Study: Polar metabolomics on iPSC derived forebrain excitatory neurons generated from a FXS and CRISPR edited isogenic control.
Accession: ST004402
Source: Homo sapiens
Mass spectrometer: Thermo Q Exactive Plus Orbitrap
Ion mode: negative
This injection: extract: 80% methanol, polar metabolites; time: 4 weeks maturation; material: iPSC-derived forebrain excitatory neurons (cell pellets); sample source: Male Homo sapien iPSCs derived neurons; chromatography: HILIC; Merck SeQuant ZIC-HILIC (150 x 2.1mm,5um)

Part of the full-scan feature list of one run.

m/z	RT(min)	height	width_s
215.068	14.87	5.3e4	36
160.070	14.87	4.8e4	30
135.038	14.87	4.7e4	17
188.046	14.87	4.6e4	64
123.066	14.87	4.5e4	13
153.066	14.87	4.4e4	45
72.992	14.87	4.3e4	38
109.003	14.87	4.3e4	26
197.057	14.87	4.3e4	16
93.044	14.87	3.9e4	22
96.044	14.87	3.8e4	9
119.043	14.87	3.7e4	29
224.057	14.87	3.6e4	6
215.057	14.87	3.5e4	12
92.013	14.87	3.5e4	7
74.992	14.94	1.1e5	61
103.039	14.94	3.7e4	76
131.090	14.94	3.7e4	35
101.034	14.94	3.5e4	16
117.020	14.96	1.6e5	7
76.003	14.96	7.5e4	15
122.966	14.96	3.6e4	20
168.077	15.01	3.5e4	15
117.020	15.04	1.2e5	6
194.056	15.04	4.2e4	6
149.082	15.04	4.2e4	20
94.037	15.06	4.3e4	23
151.075	15.08	4.2e4	55
216.853	15.11	1.0e5	116
107.037	15.16	6.5e4	6
115.014	15.18	5.3e4	20
178.073	15.18	3.8e4	6
226.073	15.25	1.3e5	3
197.082	15.25	7.2e4	6
182.056	15.25	6.5e4	17
220.084	15.25	6.3e4	4
123.038	15.25	6.3e4	22
181.051	15.25	5.4e4	4
227.105	15.25	4.9e4	6
122.071	15.25	4.9e4	9
222.078	15.25	4.7e4	4
117.055	15.25	4.5e4	125
240.100	15.25	4.3e4	6
92.032	15.25	4.2e4	10
252.089	15.25	4.1e4	4
248.079	15.25	3.9e4	6
221.068	15.25	3.9e4	12
231.100	15.25	3.8e4	4
136.014	15.25	3.8e4	12
167.045	15.25	3.6e4	10
92.013	15.25	3.5e4	9
131.060	15.25	3.5e4	10
71.012	15.28	3.5e4	13
117.020	15.35	2.0e5	6
94.003	15.35	1.8e5	16
141.030	15.35	5.7e4	48
126.019	15.35	5.2e4	22
109.003	15.35	4.8e4	7
176.065	15.35	4.5e4	12
194.056	15.35	4.4e4	19
122.071	15.35	4.3e4	12
224.058	15.35	3.8e4	6
134.071	15.38	1.3e5	39
185.046	15.38	1.2e5	16
170.046	15.38	8.9e4	13
244.084	15.38	8.2e4	13
174.041	15.38	8.1e4	17
119.035	15.38	7.8e4	26
192.077	15.38	6.9e4	13
220.084	15.38	6.8e4	6
251.105	15.38	6.0e4	5
108.032	15.38	5.6e4	38
201.089	15.38	5.5e4	35
215.057	15.38	5.4e4	17
218.104	15.38	5.1e4	20
163.050	15.38	4.5e4	28
165.066	15.38	4.4e4	6
187.073	15.38	4.3e4	16
256.095	15.38	4.3e4	4
93.045	15.38	4.3e4	25
266.116	15.38	4.1e4	9
145.040	15.38	4.0e4	10
195.067	15.38	4.0e4	17
281.116	15.38	3.9e4	6
192.041	15.38	3.9e4	9
96.044	15.38	3.7e4	13
296.127	15.38	3.6e4	4
187.098	15.38	3.6e4	19
190.081	15.38	3.5e4	12
143.107	15.42	1.9e5	451
117.020	15.45	1.5e5	6
234.099	15.45	4.3e4	5
192.088	15.45	4.1e4	10
92.032	15.45	4.0e4	13
122.054	15.45	3.6e4	19
198.917	15.47	3.6e4	26
156.894	15.47	3.5e4	13
196.909	15.50	4.2e4	32
164.057	15.59	5.0e4	9
109.003	15.59	4.8e4	9
116.923	15.59	4.2e4	49
165.091	15.59	3.8e4	29
84.027	15.59	3.6e4	23
117.020	15.62	1.6e5	7
136.014	15.62	4.4e4	13
72.992	15.62	3.8e4	23
197.057	15.62	3.7e4	16
181.072	15.62	3.5e4	12
156.041	15.64	3.5e4	12
199.133	15.67	3.8e4	64
148.961	15.67	3.7e4	20
294.831	15.69	4.4e4	105
135.894	15.69	4.0e4	22
94.971	15.71	3.7e4	7
185.118	15.74	3.8e4	60
178.073	15.76	6.6e4	15
107.037	15.76	6.2e4	10
139.014	15.76	4.8e4	13
217.084	15.76	4.8e4	12
248.079	15.76	4.1e4	4
201.089	15.76	4.1e4	7
176.065	15.76	4.1e4	13
121.003	15.76	3.7e4	10
122.966	15.76	3.7e4	7
131.090	15.76	3.7e4	28
160.892	15.76	3.6e4	39
167.045	15.76	3.6e4	23
116.932	15.79	3.8e4	12
74.992	15.84	1.1e5	6
196.935	15.84	3.5e4	19
117.020	15.86	1.3e5	6
145.040	15.86	3.7e4	9
220.084	15.93	7.6e4	7
144.019	15.93	7.5e4	12
108.032	15.93	6.1e4	15
187.073	15.93	5.7e4	13
217.084	15.93	5.7e4	13
188.082	15.93	5.4e4	28
214.109	15.93	5.3e4	6
129.045	15.93	5.1e4	6
227.105	15.93	5.0e4	7
137.054	15.93	4.8e4	44
131.043	15.93	4.8e4	23
216.052	15.93	4.7e4	23
273.111	15.93	4.5e4	9
131.060	15.93	4.5e4	9
187.098	15.93	4.2e4	6
248.079	15.93	4.1e4	3
118.008	15.93	4.1e4	10
106.036	15.93	4.1e4	7
211.062	15.93	4.1e4	10
235.074	15.93	4.0e4	4
93.000	15.93	3.8e4	10
257.079	15.93	3.8e4	9
189.089	15.93	3.7e4	7
227.093	15.93	3.7e4	9
233.068	15.93	3.6e4	6
236.094	15.93	3.5e4	4
101.034	15.93	3.4e4	13
127.014	15.96	4.6e4	33
124.014	15.96	4.5e4	10
168.077	15.96	3.8e4	32
94.003	15.98	2.2e5	13
153.030	15.98	6.6e4	32
109.003	15.98	5.4e4	12
115.014	15.98	5.1e4	23
93.044	15.98	5.0e4	39
136.014	15.98	5.0e4	12
135.894	15.98	4.0e4	9
235.083	15.98	3.6e4	9
117.020	16.00	1.9e5	10
76.003	16.00	6.5e4	20
163.050	16.00	5.2e4	13
181.051	16.00	4.5e4	17
176.065	16.00	4.2e4	9
195.067	16.00	3.7e4	12
92.013	16.00	3.5e4	12
188.065	16.00	3.4e4	7
265.085	16.00	3.4e4	7
131.090	16.00	3.4e4	7
74.992	16.03	1.1e5	28
115.920	16.05	3.9e4	51
117.020	16.10	1.5e5	16
165.091	16.10	4.4e4	32
116.931	16.10	4.2e4	6
107.037	16.13	5.5e4	7
198.917	16.13	3.5e4	6
109.003	16.17	3.7e4	9
139.014	16.20	3.8e4	6
181.051	16.22	3.6e4	19
136.039	16.22	3.5e4	19
160.892	16.25	3.8e4	16
106.048	16.30	4.5e4	26
149.071	16.30	4.0e4	12
156.041	16.32	3.7e4	9
192.102	16.34	3.7e4	10
159.893	16.34	3.5e4	6
117.020	16.37	1.7e5	6
134.071	16.37	1.3e5	10
174.030	16.37	4.8e4	28
